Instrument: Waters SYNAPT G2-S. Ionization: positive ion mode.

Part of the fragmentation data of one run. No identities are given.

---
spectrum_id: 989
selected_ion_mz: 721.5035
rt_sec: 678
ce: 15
mz: [108.0815, 110.0722, 201.9878, 331.1537, 352.1611, 422.1147, 467.3873, 475.7525, 498.2321, 525.3119, 537.9200, 630.8644, 647.4209, 654.2968, 656.7966, 676.6013, 679.9980, 681.6913, 689.8780, 691.4052, 712.3918, 719.9006]
i: [488, 850, 500, 462, 650, 500, 600, 775, 513, 950, 500, 625, 587, 513, 550, 1000, 675, 450, 538, 587, 525, 513]

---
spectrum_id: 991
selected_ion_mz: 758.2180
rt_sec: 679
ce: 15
mz: [147.0657, 149.0467, 207.0321, 221.0829, 222.0858, 266.9988, 281.0506, 282.0458, 282.0526, 283.0499, 326.9655, 341.0160, 342.0154, 343.0158, 355.0689, 356.0714, 415.0356, 416.0364, 429.0845, 503.1035, 504.1047, 758.2098]
i: [290, 80, 263, 339, 77, 171, 1000, 120, 208, 152, 199, 604, 193, 119, 224, 93, 162, 85, 105, 128, 108, 89]

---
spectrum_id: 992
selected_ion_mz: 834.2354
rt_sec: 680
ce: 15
mz: [147.0650, 207.0310, 221.0839, 222.0873, 266.9980, 268.0016, 268.9984, 281.0501, 282.0531, 283.0467, 328.9631, 341.0157, 342.0173, 343.0169, 355.0689, 356.0695, 357.0612, 357.0699, 415.0396, 429.0901, 430.0905, 834.2380]
i: [171, 171, 461, 143, 272, 194, 107, 680, 442, 361, 128, 160, 108, 90, 1000, 659, 205, 310, 121, 83, 126, 264]

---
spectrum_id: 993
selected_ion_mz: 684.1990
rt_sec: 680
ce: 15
mz: [147.0659, 207.0315, 209.0105, 221.0830, 221.0881, 222.0859, 266.9973, 281.0501, 324.9838, 341.0170, 342.0159, 343.0129, 355.0675, 356.0698, 357.0686, 359.0241, 400.9842, 401.9774, 429.0860, 430.0854, 431.0786, 684.2076]
i: [284, 307, 41, 229, 67, 44, 216, 265, 125, 1000, 198, 118, 282, 133, 45, 44, 88, 42, 416, 183, 53, 44]

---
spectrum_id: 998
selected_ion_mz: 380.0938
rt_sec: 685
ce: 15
mz: [111.0440, 141.0513, 143.0361, 147.0912, 177.2076, 180.1152, 182.0918, 206.1387, 227.1204, 240.2293, 251.1753, 268.1721, 296.1761, 296.6862, 327.0779, 335.1076, 341.0155, 369.7195, 369.7530, 372.2037, 380.0882, 380.0977]
i: [496, 383, 392, 548, 488, 331, 313, 340, 261, 270, 296, 296, 270, 409, 453, 340, 624, 270, 313, 313, 349, 1000]

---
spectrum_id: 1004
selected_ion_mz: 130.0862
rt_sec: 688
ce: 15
mz: [112.1129]
i: [1000]

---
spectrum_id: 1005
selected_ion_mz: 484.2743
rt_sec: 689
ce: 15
mz: [116.1069, 126.0916, 128.1084, 144.1013, 150.0943, 195.1134, 207.1109, 209.1282, 240.1709, 241.1522, 241.1730, 242.1582, 351.2379, 352.2310, 352.2403, 352.2474, 369.2473, 370.2475, 370.2589, 411.2227, 440.2894, 484.2743]
i: [10, 17, 19, 12, 9, 9, 8, 13, 87, 39, 17, 11, 215, 10, 37, 24, 77, 24, 8, 11, 8, 1000]

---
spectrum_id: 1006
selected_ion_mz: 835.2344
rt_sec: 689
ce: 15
mz: [147.0652, 148.0659, 149.0453, 207.0301, 221.0824, 222.0873, 223.0805, 266.9975, 267.9973, 268.9939, 281.0515, 282.0491, 283.0486, 341.0145, 343.0124, 355.0699, 356.0689, 357.0676, 358.0646, 359.0647, 823.6405, 835.2354]
i: [290, 198, 240, 324, 866, 194, 307, 260, 293, 164, 758, 344, 579, 195, 334, 1000, 722, 919, 207, 166, 225, 162]

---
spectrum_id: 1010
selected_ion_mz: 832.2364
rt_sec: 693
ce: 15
mz: [147.0659, 207.0338, 221.0844, 222.0841, 266.9964, 267.0031, 267.9970, 281.0495, 282.0461, 282.0509, 326.9619, 341.0157, 343.0164, 355.0676, 356.0686, 357.0662, 400.9858, 415.0303, 416.0391, 503.1069, 832.2251, 832.2415]
i: [224, 122, 421, 90, 262, 126, 73, 669, 76, 182, 76, 301, 66, 1000, 336, 205, 111, 73, 65, 68, 64, 70]

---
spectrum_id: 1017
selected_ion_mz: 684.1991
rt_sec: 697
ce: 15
mz: [147.0654, 207.0333, 208.0322, 221.0829, 221.0883, 222.0834, 266.9973, 267.0038, 267.9953, 281.0524, 282.0539, 341.0157, 341.0247, 342.0191, 343.0121, 355.0684, 356.0660, 429.0809, 429.0886, 430.0929, 431.0809, 684.1975]
i: [182, 375, 117, 404, 174, 146, 299, 93, 114, 256, 88, 1000, 194, 496, 257, 394, 148, 166, 368, 149, 139, 111]

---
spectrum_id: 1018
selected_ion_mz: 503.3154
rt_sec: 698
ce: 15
mz: [100.0773, 117.1010, 127.0859, 129.1005, 147.0674, 169.0977, 211.1088, 228.1681, 228.1748, 266.0705, 281.0512, 283.0434, 298.1328, 298.1427, 326.9649, 375.2159, 375.2255, 376.2283, 378.0027, 406.1322, 433.2638, 503.3148]
i: [178, 170, 71, 110, 57, 125, 78, 59, 130, 60, 96, 78, 73, 79, 132, 64, 123, 62, 67, 58, 58, 1000]

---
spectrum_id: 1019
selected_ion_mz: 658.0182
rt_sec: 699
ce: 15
mz: [129.1006, 152.1081, 176.1148, 199.0931, 246.0973, 307.1823, 323.2212, 516.7983, 539.2549, 554.2240, 578.3273, 583.6299, 585.9940, 599.9798, 614.3318, 615.3337, 626.2564, 633.9753, 635.4905, 638.3543, 658.0122, 658.0257]
i: [450, 467, 417, 450, 617, 434, 425, 434, 409, 409, 425, 542, 551, 467, 617, 417, 542, 434, 601, 692, 854, 1000]

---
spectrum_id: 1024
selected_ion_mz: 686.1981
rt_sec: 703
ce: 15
mz: [120.0808, 207.0328, 208.0320, 209.0276, 221.0786, 221.0867, 223.0800, 266.9984, 269.0031, 341.0100, 341.0170, 342.0149, 343.0151, 355.0713, 356.0735, 429.0834, 429.0958, 430.0908, 431.0845, 432.0862, 624.6714, 686.1945]
i: [149, 697, 201, 210, 207, 157, 198, 682, 180, 192, 797, 1000, 754, 398, 362, 332, 176, 219, 521, 225, 249, 363]

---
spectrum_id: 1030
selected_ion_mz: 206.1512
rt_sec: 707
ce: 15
mz: [122.0593, 122.0841, 132.0272, 147.1190, 148.0722, 148.0827, 149.0834, 150.0593, 150.0650, 162.0917, 163.0989, 165.1404, 166.0836, 176.1053, 177.1098, 177.1164, 178.1221, 192.1387, 193.1445, 193.1744, 194.1456, 194.1523]
i: [119, 59, 79, 65, 71, 71, 154, 121, 109, 188, 91, 55, 57, 425, 92, 296, 745, 1000, 830, 59, 193, 122]

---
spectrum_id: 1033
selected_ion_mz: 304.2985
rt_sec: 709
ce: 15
mz: [112.1103, 119.0577, 123.9269, 137.0342, 137.8633, 139.8642, 144.0809, 148.0996, 166.9228, 171.9530, 207.0871, 212.2360, 212.2420, 213.2396, 216.1223, 218.0996, 238.8307, 254.7963, 269.1921, 272.1645, 290.1749, 304.2970]
i: [196, 104, 92, 101, 99, 115, 91, 101, 111, 137, 186, 975, 303, 285, 118, 103, 142, 111, 106, 217, 92, 1000]

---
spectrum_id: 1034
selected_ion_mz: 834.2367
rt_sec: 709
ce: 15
mz: [147.0645, 207.0295, 207.0369, 208.0309, 221.0830, 222.0832, 266.9938, 266.9995, 281.0495, 282.0512, 282.0592, 283.0465, 341.0168, 355.0684, 356.0704, 357.0639, 357.0712, 358.0657, 415.0381, 431.0870, 749.7838, 834.2418]
i: [263, 204, 115, 113, 280, 173, 129, 214, 789, 399, 111, 172, 241, 1000, 546, 287, 217, 244, 120, 128, 109, 282]

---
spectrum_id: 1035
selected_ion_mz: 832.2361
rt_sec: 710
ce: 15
mz: [147.0647, 149.0460, 207.0325, 221.0843, 222.0853, 266.9937, 267.0006, 267.9953, 281.0501, 282.0518, 283.0451, 326.9681, 341.0151, 342.0168, 355.0686, 356.0682, 357.0664, 400.9836, 415.0326, 429.0862, 830.4279, 832.2371]
i: [76, 55, 123, 419, 48, 79, 155, 38, 528, 169, 45, 78, 155, 44, 1000, 342, 110, 65, 91, 82, 54, 94]

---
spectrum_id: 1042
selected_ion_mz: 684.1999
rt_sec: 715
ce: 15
mz: [147.0654, 149.0473, 207.0332, 208.0346, 221.0842, 222.0818, 266.9957, 281.0476, 281.0536, 282.0512, 324.9878, 341.0138, 341.0208, 342.0188, 343.0079, 343.0199, 355.0680, 356.0680, 357.0695, 400.9865, 429.0865, 430.0842]
i: [359, 166, 723, 162, 971, 239, 368, 516, 370, 240, 317, 840, 1000, 522, 190, 269, 808, 247, 172, 266, 964, 387]

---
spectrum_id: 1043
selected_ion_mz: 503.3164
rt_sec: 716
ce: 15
mz: [100.0766, 117.1030, 127.0864, 129.1030, 141.1031, 169.0939, 169.0983, 169.1064, 213.1366, 229.1738, 234.1416, 281.0505, 282.0519, 325.1823, 326.9646, 345.1966, 375.2155, 375.2244, 375.2326, 376.2233, 477.2613, 503.3175]
i: [105, 118, 38, 29, 50, 70, 58, 38, 28, 40, 31, 82, 24, 34, 59, 26, 86, 115, 28, 39, 41, 1000]

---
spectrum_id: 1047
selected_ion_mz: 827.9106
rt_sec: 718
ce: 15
mz: [129.1043, 196.1058, 238.0716, 318.3135, 557.9531, 700.0301, 720.8016, 765.9615, 768.5439, 768.7231, 773.9035, 776.6378, 792.5930, 797.4099, 808.8683, 810.7001, 811.0961, 811.7095, 812.3989, 818.4291, 821.2350, 825.7428]
i: [814, 708, 496, 611, 496, 602, 575, 513, 699, 1000, 779, 637, 487, 522, 629, 664, 575, 602, 531, 611, 522, 513]

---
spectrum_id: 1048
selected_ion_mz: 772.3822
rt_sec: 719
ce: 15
mz: [110.0712, 184.0743, 288.1374, 367.1904, 378.2144, 398.7270, 496.7332, 557.3491, 598.9332, 614.9968, 621.6484, 637.3322, 657.3751, 659.7739, 665.6955, 700.1191, 703.5511, 714.4097, 725.0616, 749.0419, 767.1509, 772.3781]
i: [427, 1000, 304, 304, 392, 310, 345, 304, 345, 567, 556, 328, 298, 298, 334, 357, 503, 456, 386, 310, 585, 508]

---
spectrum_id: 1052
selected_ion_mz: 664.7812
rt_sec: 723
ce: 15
mz: [120.0787, 147.0909, 148.0950, 251.0452, 261.1297, 293.0961, 341.0894, 359.0976, 410.6745, 437.1478, 439.2007, 440.2042, 448.1998, 456.7179, 456.7285, 457.2281, 606.2647, 617.6607, 635.7684, 636.2676, 636.7664, 636.7762]
i: [37, 1000, 85, 25, 21, 43, 24, 123, 27, 57, 42, 34, 26, 55, 40, 46, 25, 25, 286, 143, 84, 42]

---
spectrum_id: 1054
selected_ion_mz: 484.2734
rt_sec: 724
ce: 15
mz: [129.1079, 158.0925, 212.2425, 240.1721, 240.2664, 278.1866, 318.1200, 346.8577, 350.1542, 351.2381, 352.2068, 352.2419, 354.1214, 369.2482, 370.2482, 372.1654, 394.4356, 395.4419, 417.2683, 431.2453, 439.2188, 484.2777]
i: [34, 41, 34, 185, 55, 40, 43, 29, 32, 253, 30, 124, 29, 149, 30, 36, 60, 43, 60, 43, 42, 1000]

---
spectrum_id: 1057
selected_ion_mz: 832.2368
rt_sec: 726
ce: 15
mz: [147.0661, 149.0430, 207.0327, 221.0837, 222.0868, 266.9986, 267.9981, 281.0511, 282.0454, 282.0527, 283.0446, 326.9628, 341.0169, 342.0217, 355.0692, 356.0695, 357.0659, 415.0330, 416.0391, 429.0840, 812.6080, 832.2301]
i: [232, 54, 231, 411, 66, 330, 93, 595, 62, 91, 102, 148, 282, 49, 1000, 260, 185, 156, 54, 92, 70, 144]

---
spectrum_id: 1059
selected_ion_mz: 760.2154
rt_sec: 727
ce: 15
mz: [147.0655, 149.0458, 207.0314, 208.0331, 209.0315, 221.0858, 266.9977, 281.0493, 282.0492, 283.0478, 299.0568, 341.0161, 342.0173, 343.0148, 355.0689, 356.0694, 357.0705, 415.0401, 417.0337, 430.0945, 505.1020, 760.2084]
i: [405, 109, 178, 119, 100, 174, 136, 1000, 581, 384, 98, 371, 362, 265, 164, 99, 113, 105, 89, 91, 124, 96]

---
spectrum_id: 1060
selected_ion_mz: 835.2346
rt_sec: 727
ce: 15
mz: [120.0804, 147.0669, 149.0627, 221.0837, 222.0859, 223.0800, 266.9987, 267.9971, 268.9948, 281.0466, 281.0537, 282.0527, 283.0491, 326.9636, 341.0148, 355.0699, 356.0708, 357.0600, 357.0673, 358.0652, 832.2526, 835.2371]
i: [160, 428, 162, 542, 289, 312, 435, 165, 198, 258, 403, 256, 497, 220, 212, 972, 1000, 216, 704, 165, 160, 178]

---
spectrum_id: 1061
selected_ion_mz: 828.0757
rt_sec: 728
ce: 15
mz: [116.0364, 129.1025, 168.0688, 541.9528, 620.3666, 640.3522, 701.6841, 702.3903, 756.0710, 765.5366, 770.1410, 774.1635, 783.5163, 796.9112, 801.4035, 804.8971, 806.9075, 809.7446, 810.6407, 812.6254, 822.7429, 824.2425]
i: [342, 1000, 336, 347, 605, 330, 431, 364, 359, 482, 342, 336, 588, 610, 364, 527, 381, 560, 807, 347, 493, 375]

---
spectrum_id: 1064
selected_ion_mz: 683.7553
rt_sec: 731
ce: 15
mz: [147.0657, 147.0912, 207.0311, 208.0304, 221.0831, 266.9989, 267.9983, 268.9940, 281.0501, 324.9846, 341.0162, 342.0129, 342.0231, 355.0673, 356.0692, 400.9825, 429.0861, 430.0905, 431.0877, 581.7028, 654.7347, 655.2455]
i: [118, 130, 327, 83, 371, 247, 118, 94, 236, 195, 1000, 187, 163, 248, 145, 151, 542, 101, 132, 130, 84, 111]

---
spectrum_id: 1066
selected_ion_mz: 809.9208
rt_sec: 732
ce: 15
mz: [111.0926, 120.0804, 217.1393, 238.1180, 430.4219, 506.2408, 591.3059, 599.9095, 632.7609, 726.6333, 742.9483, 771.3461, 782.6456, 783.3928, 785.4339, 794.6702, 802.4343, 802.5603, 803.4292, 805.8675, 807.1609, 808.0664]
i: [735, 538, 454, 426, 409, 437, 475, 658, 426, 901, 426, 696, 564, 569, 442, 452, 399, 707, 503, 447, 1000, 409]

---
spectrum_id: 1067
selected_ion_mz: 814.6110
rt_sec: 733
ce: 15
mz: [129.1014, 185.0820, 246.0853, 419.1918, 498.6836, 547.2450, 586.5127, 591.2830, 649.3114, 672.5994, 694.7659, 700.5795, 711.7822, 716.2589, 742.1335, 742.7507, 777.3997, 779.6719, 786.9918, 795.9410, 797.4068, 811.6902]
i: [649, 739, 559, 523, 586, 505, 495, 640, 1000, 495, 955, 784, 676, 595, 505, 631, 568, 964, 550, 505, 514, 505]

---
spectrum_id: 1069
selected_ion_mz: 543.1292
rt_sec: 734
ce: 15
mz: [102.9338, 104.0638, 117.0845, 129.1019, 130.0860, 180.2295, 197.0753, 270.0818, 275.7090, 294.7823, 316.2460, 328.0810, 361.2301, 370.7587, 384.2372, 420.9435, 427.4597, 484.5747, 520.2756, 522.9792, 538.0190, 543.1297]
i: [44, 31, 24, 64, 21, 28, 28, 24, 27, 33, 37, 22, 23, 21, 21, 21, 29, 26, 38, 36, 29, 1000]

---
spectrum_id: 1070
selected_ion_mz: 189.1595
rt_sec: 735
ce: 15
mz: [107.0615, 116.0627, 117.0558, 117.0654, 120.0783, 121.0382, 129.1005, 130.0834, 130.0881, 130.1057, 135.0121, 145.0292, 145.1407, 146.0683, 147.0688, 147.0888, 149.0209, 149.1159, 151.0228, 171.1493, 176.1031, 178.0745]
i: [598, 480, 900, 820, 300, 438, 840, 927, 636, 380, 700, 1000, 320, 375, 460, 300, 800, 440, 360, 320, 720, 800]

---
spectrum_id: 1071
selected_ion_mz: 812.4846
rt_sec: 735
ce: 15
mz: [120.0817, 129.1020, 352.1863, 568.6388, 574.3394, 640.5569, 654.8035, 672.7955, 709.9793, 733.9454, 739.3622, 744.0930, 752.0642, 752.4420, 757.7309, 770.4053, 777.0074, 781.5489, 782.4081, 785.4257, 797.5745, 809.5621]
i: [1000, 411, 391, 495, 352, 580, 461, 644, 416, 654, 362, 664, 629, 446, 743, 411, 396, 386, 406, 382, 510, 470]

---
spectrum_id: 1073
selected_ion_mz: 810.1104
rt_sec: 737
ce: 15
mz: [120.0808, 159.0951, 183.1475, 248.0125, 492.3105, 576.7499, 588.9359, 620.7768, 645.3344, 708.3836, 728.4004, 736.9927, 740.8818, 746.4136, 771.6171, 780.4044, 782.6910, 791.5947, 794.5716, 802.4183, 803.0345, 803.6909]
i: [1000, 294, 284, 295, 360, 298, 352, 325, 324, 277, 306, 295, 324, 442, 342, 352, 298, 342, 345, 554, 536, 370]

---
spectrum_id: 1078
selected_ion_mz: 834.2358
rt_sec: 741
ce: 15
mz: [147.0657, 148.0681, 207.0315, 221.0841, 222.0844, 266.9991, 268.9936, 281.0499, 282.0500, 283.0449, 283.0506, 326.9637, 341.0165, 355.0679, 356.0707, 357.0666, 358.0674, 400.9828, 401.9856, 417.0334, 429.0893, 834.2401]
i: [143, 103, 226, 527, 249, 411, 125, 858, 445, 121, 157, 148, 342, 1000, 615, 723, 167, 95, 82, 97, 90, 197]

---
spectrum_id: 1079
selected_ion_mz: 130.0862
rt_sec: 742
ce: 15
mz: [111.0924]
i: [1000]

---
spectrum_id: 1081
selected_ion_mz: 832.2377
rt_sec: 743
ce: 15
mz: [147.0660, 207.0320, 221.0843, 222.0860, 266.9997, 267.9972, 281.0499, 282.0522, 326.9627, 341.0166, 342.0184, 343.0131, 355.0693, 356.0685, 357.0607, 415.0336, 430.0865, 503.1046, 794.1252, 813.6034, 827.6007, 832.2310]
i: [230, 290, 585, 62, 291, 110, 951, 259, 173, 379, 92, 63, 1000, 490, 143, 218, 69, 62, 67, 62, 74, 75]

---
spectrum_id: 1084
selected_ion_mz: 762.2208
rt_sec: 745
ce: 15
mz: [110.0704, 120.0831, 129.1030, 147.0637, 187.1436, 208.0315, 221.0848, 268.9969, 279.1673, 281.0495, 282.0496, 282.0547, 283.0464, 284.0497, 341.0128, 342.0162, 343.0160, 707.9843, 712.0845, 719.6127, 722.8795, 746.2037]
i: [333, 366, 479, 251, 242, 211, 389, 341, 233, 797, 417, 334, 1000, 534, 257, 274, 394, 274, 230, 235, 247, 347]

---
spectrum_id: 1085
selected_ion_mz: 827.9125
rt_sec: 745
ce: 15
mz: [110.0707, 181.0986, 226.1219, 410.7865, 708.3794, 712.3771, 749.6075, 759.3167, 765.1852, 773.8823, 788.5137, 790.1548, 794.6521, 798.9045, 811.5640, 811.9205, 818.9218, 819.3041, 821.2125, 823.1075, 825.2479, 827.9164]
i: [123, 115, 138, 120, 133, 130, 157, 133, 301, 130, 195, 125, 119, 144, 123, 122, 136, 130, 195, 119, 195, 1000]

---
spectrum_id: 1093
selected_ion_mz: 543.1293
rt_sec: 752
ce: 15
mz: [105.0507, 106.0069, 107.1176, 133.0158, 134.1095, 138.1095, 151.1706, 196.1455, 259.8929, 347.7464, 396.1546, 404.9239, 449.9773, 478.2717, 481.9302, 515.8450, 518.0637, 523.7457, 529.3444, 537.8049, 539.9721, 543.1305]
i: [115, 50, 98, 46, 52, 54, 60, 76, 83, 103, 44, 46, 56, 64, 66, 50, 45, 52, 64, 84, 76, 1000]

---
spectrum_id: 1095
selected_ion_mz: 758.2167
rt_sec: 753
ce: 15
mz: [147.0656, 149.0446, 207.0318, 221.0837, 222.0846, 266.9977, 281.0503, 282.0508, 283.0486, 326.9646, 341.0170, 342.0160, 343.0114, 343.0199, 355.0683, 356.0711, 415.0373, 416.0367, 429.0857, 503.1083, 504.1037, 758.2148]
i: [210, 87, 193, 303, 69, 146, 1000, 345, 177, 204, 499, 168, 60, 72, 210, 56, 159, 78, 207, 77, 94, 184]

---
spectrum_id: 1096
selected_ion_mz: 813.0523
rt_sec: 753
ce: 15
mz: [120.0787, 129.1017, 184.0724, 488.2606, 536.6204, 541.7399, 559.2618, 610.9734, 666.3224, 686.5729, 720.3959, 733.7745, 742.0208, 747.2417, 755.6594, 779.3925, 788.9543, 792.0789, 800.9302, 802.5786, 804.2748, 808.3511]
i: [850, 800, 545, 594, 630, 677, 673, 594, 667, 648, 612, 600, 648, 606, 624, 618, 818, 867, 800, 1000, 570, 564]

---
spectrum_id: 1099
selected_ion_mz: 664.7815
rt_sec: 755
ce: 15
mz: [115.8635, 147.0915, 147.9870, 148.0962, 201.0903, 359.0988, 376.7312, 456.7243, 457.2291, 478.5659, 495.2690, 497.2693, 526.8563, 534.2252, 534.2346, 582.1529, 606.2633, 606.2763, 635.7667, 636.2587, 636.2705, 664.7888]
i: [38, 1000, 33, 133, 24, 210, 24, 73, 40, 26, 37, 44, 36, 33, 23, 26, 23, 42, 332, 65, 109, 28]

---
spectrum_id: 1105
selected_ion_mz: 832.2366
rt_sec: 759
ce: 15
mz: [147.0656, 207.0329, 221.0841, 222.0858, 223.0814, 266.9988, 267.9962, 281.0508, 282.0474, 326.9618, 341.0169, 342.0168, 355.0679, 356.0700, 357.0661, 400.9823, 415.0376, 503.1049, 762.7566, 808.5871, 810.2284, 832.2355]
i: [184, 130, 579, 176, 77, 309, 81, 753, 92, 152, 307, 119, 1000, 383, 185, 121, 94, 68, 94, 94, 81, 199]

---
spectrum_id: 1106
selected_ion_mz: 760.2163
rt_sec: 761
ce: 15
mz: [147.0663, 149.0449, 207.0313, 221.0840, 222.0869, 281.0506, 282.0515, 283.0489, 326.9669, 328.9632, 341.0161, 342.0132, 342.0223, 343.0147, 355.0691, 357.0649, 416.0351, 429.0826, 431.0862, 504.1073, 505.1042, 760.2164]
i: [237, 154, 223, 303, 145, 1000, 538, 325, 105, 148, 161, 194, 88, 198, 151, 92, 91, 108, 141, 83, 114, 105]

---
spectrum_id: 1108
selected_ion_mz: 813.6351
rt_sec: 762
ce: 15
mz: [120.0785, 120.0827, 121.0837, 129.1005, 184.0777, 419.1967, 614.3258, 665.6424, 677.5054, 678.8575, 686.3516, 698.0012, 721.0104, 738.7659, 742.1040, 744.9540, 778.3542, 780.1813, 784.1136, 797.2919, 806.7813, 809.9747]
i: [528, 834, 337, 461, 601, 420, 341, 834, 378, 363, 549, 357, 471, 409, 326, 399, 326, 632, 1000, 399, 363, 357]

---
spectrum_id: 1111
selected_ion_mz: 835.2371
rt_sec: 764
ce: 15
mz: [129.1033, 147.0659, 182.0621, 221.0838, 267.0014, 268.9969, 281.0528, 282.0497, 282.0556, 283.0485, 343.0145, 355.0720, 356.0679, 357.0661, 358.0648, 744.9949, 777.1509, 790.2653, 805.7370, 807.5496, 817.0280, 835.2319]
i: [238, 287, 466, 310, 328, 224, 620, 527, 240, 402, 281, 1000, 342, 959, 416, 287, 423, 249, 211, 228, 210, 276]

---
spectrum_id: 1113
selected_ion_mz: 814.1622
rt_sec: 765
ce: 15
mz: [110.0709, 129.1038, 356.8983, 507.2842, 509.2465, 614.2929, 618.3708, 651.0253, 709.8978, 721.5673, 725.8331, 766.4067, 767.4357, 771.7971, 775.1138, 777.1509, 791.0417, 795.5580, 801.3693, 802.9724, 805.3876, 814.1646]
i: [324, 599, 469, 357, 314, 329, 304, 314, 304, 362, 493, 444, 333, 594, 729, 367, 556, 1000, 343, 575, 314, 357]

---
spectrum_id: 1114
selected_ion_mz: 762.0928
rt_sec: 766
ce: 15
mz: [207.0359, 210.0347, 221.0815, 266.9962, 281.0508, 282.0479, 283.0470, 341.0174, 432.0845, 435.2565, 449.3669, 568.6324, 591.7912, 718.7260, 720.5248, 723.4992, 740.8898, 743.3433, 747.4005, 747.8604, 749.1063, 759.9502]
i: [315, 326, 250, 281, 801, 544, 1000, 343, 258, 305, 354, 283, 252, 345, 295, 311, 330, 463, 302, 271, 354, 273]

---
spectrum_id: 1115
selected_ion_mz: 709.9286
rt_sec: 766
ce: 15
mz: [140.0750, 367.1059, 393.2020, 475.1983, 610.6808, 614.7457, 626.7267, 628.3251, 648.5406, 654.5462, 654.8295, 656.7075, 661.5468, 661.6009, 667.5037, 669.3532, 680.1021, 700.3299, 704.8678, 707.3574, 708.3384, 708.3824]
i: [425, 593, 312, 387, 296, 436, 500, 476, 538, 328, 479, 371, 436, 328, 452, 1000, 436, 403, 419, 656, 312, 333]

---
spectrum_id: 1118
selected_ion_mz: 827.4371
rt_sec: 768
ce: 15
mz: [110.0721, 120.0805, 129.1023, 199.0726, 592.6649, 669.9661, 733.8157, 737.0695, 742.2037, 763.0047, 766.8956, 774.1464, 781.4702, 793.3087, 801.0635, 802.1107, 806.2500, 807.4615, 810.7451, 817.1745, 825.0897, 825.6173]
i: [495, 669, 864, 608, 574, 489, 483, 1000, 784, 597, 472, 637, 625, 614, 523, 813, 574, 509, 659, 529, 523, 483]

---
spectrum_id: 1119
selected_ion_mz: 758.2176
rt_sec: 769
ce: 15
mz: [147.0649, 149.0464, 207.0314, 221.0835, 266.9977, 281.0497, 282.0511, 283.0476, 324.9830, 326.9652, 341.0157, 342.0130, 342.0219, 343.0126, 355.0687, 356.0679, 400.9822, 415.0336, 429.0856, 503.1053, 505.0995, 758.2226]
i: [352, 78, 313, 253, 133, 1000, 335, 189, 77, 220, 573, 73, 94, 92, 188, 81, 76, 156, 209, 183, 83, 129]

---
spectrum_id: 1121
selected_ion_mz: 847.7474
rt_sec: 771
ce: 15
mz: [207.1109, 449.7442, 568.7622, 611.3438, 615.9781, 693.3207, 749.6031, 754.3815, 758.9092, 759.0430, 782.2555, 793.5496, 810.3993, 822.3870, 825.0065, 825.8732, 829.4223, 829.7515, 830.4334, 833.2714, 845.1364, 845.9626]
i: [610, 566, 639, 588, 764, 639, 956, 624, 677, 735, 617, 617, 614, 581, 625, 1000, 669, 654, 742, 742, 603, 911]

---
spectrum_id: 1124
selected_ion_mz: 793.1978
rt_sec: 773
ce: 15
mz: [136.0762, 217.1345, 291.6798, 597.7990, 659.9346, 672.1368, 695.5289, 704.1736, 712.7739, 748.2882, 754.7534, 766.5912, 770.5959, 771.7952, 772.5380, 777.8165, 786.8478, 789.7858, 790.1547, 791.0273, 791.1813, 793.1956]
i: [227, 110, 134, 203, 150, 106, 128, 164, 174, 135, 135, 108, 108, 146, 146, 187, 150, 191, 121, 111, 195, 1000]

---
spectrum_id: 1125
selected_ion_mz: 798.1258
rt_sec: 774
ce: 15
mz: [110.0714, 129.1010, 374.2004, 453.2177, 568.6443, 625.3704, 673.3022, 710.3662, 717.3473, 719.4659, 728.7476, 749.0627, 756.6729, 760.2175, 763.2397, 768.1264, 774.7488, 777.1125, 784.9016, 791.4023, 794.8335, 795.4417]
i: [1000, 497, 444, 444, 444, 414, 509, 385, 388, 444, 544, 396, 438, 550, 379, 450, 788, 385, 977, 544, 408, 651]

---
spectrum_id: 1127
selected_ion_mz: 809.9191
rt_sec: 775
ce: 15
mz: [110.0703, 115.0851, 217.1299, 364.1687, 567.3521, 598.2890, 653.6747, 695.1078, 702.1859, 702.5639, 704.8268, 747.5342, 751.5229, 754.3502, 763.6460, 779.7025, 788.5275, 795.1453, 802.0687, 802.8367, 802.9773, 807.4160]
i: [314, 288, 273, 340, 362, 277, 362, 373, 302, 284, 284, 347, 480, 299, 351, 1000, 432, 292, 421, 542, 343, 281]

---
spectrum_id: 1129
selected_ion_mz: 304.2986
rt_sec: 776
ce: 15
mz: [102.0315, 111.9464, 117.1174, 118.0556, 124.8357, 137.8894, 138.9073, 156.8918, 159.1933, 165.9810, 166.1252, 173.1099, 187.7785, 201.0092, 201.2355, 212.2378, 213.2406, 250.1519, 277.7486, 298.8120, 300.0060, 304.2973]
i: [99, 135, 111, 93, 143, 94, 92, 85, 133, 112, 256, 114, 95, 84, 187, 1000, 90, 82, 79, 81, 92, 823]

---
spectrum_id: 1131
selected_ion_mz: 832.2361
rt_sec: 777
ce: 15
mz: [120.0809, 147.0646, 207.0318, 221.0840, 222.0799, 266.9981, 268.9996, 281.0493, 282.0487, 282.0557, 283.0500, 326.9631, 341.0155, 342.0133, 355.0683, 356.0694, 357.0668, 400.9817, 415.0301, 429.0866, 740.5151, 794.8366]
i: [60, 130, 173, 472, 75, 391, 63, 578, 102, 60, 63, 81, 265, 67, 1000, 345, 147, 61, 88, 82, 83, 62]

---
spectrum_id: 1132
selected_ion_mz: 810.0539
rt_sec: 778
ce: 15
mz: [120.0794, 129.1025, 183.0742, 533.2407, 564.2849, 669.3331, 706.2571, 706.7125, 719.8516, 721.1129, 743.8135, 756.3527, 767.4938, 772.9971, 778.9739, 781.6061, 789.9273, 793.3781, 796.1378, 804.7437, 806.5313, 807.3997]
i: [1000, 375, 366, 348, 326, 322, 339, 317, 322, 454, 418, 498, 392, 599, 366, 683, 339, 339, 493, 332, 737, 724]

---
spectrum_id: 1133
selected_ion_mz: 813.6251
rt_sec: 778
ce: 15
mz: [120.0791, 184.0728, 226.1201, 538.2747, 687.1701, 709.7777, 737.7468, 746.2680, 755.9006, 761.8636, 767.4236, 770.5860, 774.0259, 775.5045, 779.9244, 802.5334, 802.7372, 804.2911, 808.6368, 809.0165, 809.8842, 810.3936]
i: [510, 581, 574, 490, 639, 645, 548, 516, 548, 665, 529, 652, 819, 690, 510, 581, 813, 1000, 536, 910, 587, 555]

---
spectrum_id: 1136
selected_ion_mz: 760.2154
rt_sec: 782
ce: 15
mz: [147.0650, 149.0623, 207.0316, 221.0869, 222.0861, 266.9980, 281.0505, 282.0479, 282.0557, 283.0473, 284.0457, 341.0149, 341.0208, 342.0149, 342.0226, 343.0113, 343.0183, 355.0696, 356.0706, 415.0307, 431.0825, 505.0994]
i: [268, 106, 293, 207, 138, 104, 1000, 501, 173, 321, 130, 260, 186, 146, 137, 182, 268, 207, 159, 132, 114, 125]

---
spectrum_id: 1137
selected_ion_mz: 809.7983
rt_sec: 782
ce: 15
mz: [120.0812, 395.7358, 552.4733, 601.3450, 616.3050, 691.8432, 694.3866, 727.2812, 743.3763, 744.2786, 750.3853, 753.4114, 768.5548, 777.3993, 780.2708, 782.6988, 786.3719, 795.0789, 801.7991, 804.9951, 805.9749, 807.4100]
i: [920, 569, 387, 547, 365, 342, 511, 480, 413, 476, 391, 698, 1000, 387, 529, 363, 351, 480, 613, 436, 991, 387]

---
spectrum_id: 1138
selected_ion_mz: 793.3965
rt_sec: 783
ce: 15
mz: [120.0798, 129.1033, 136.0767, 254.1342, 499.1104, 541.3059, 719.5187, 729.3859, 736.0916, 740.0831, 750.0322, 763.6822, 768.0291, 770.5933, 781.4247, 786.2098, 789.5743, 789.7775, 789.9896, 790.2056, 791.5876, 793.3936]
i: [141, 116, 146, 91, 130, 117, 120, 129, 99, 94, 94, 92, 110, 94, 101, 132, 105, 153, 215, 277, 103, 1000]
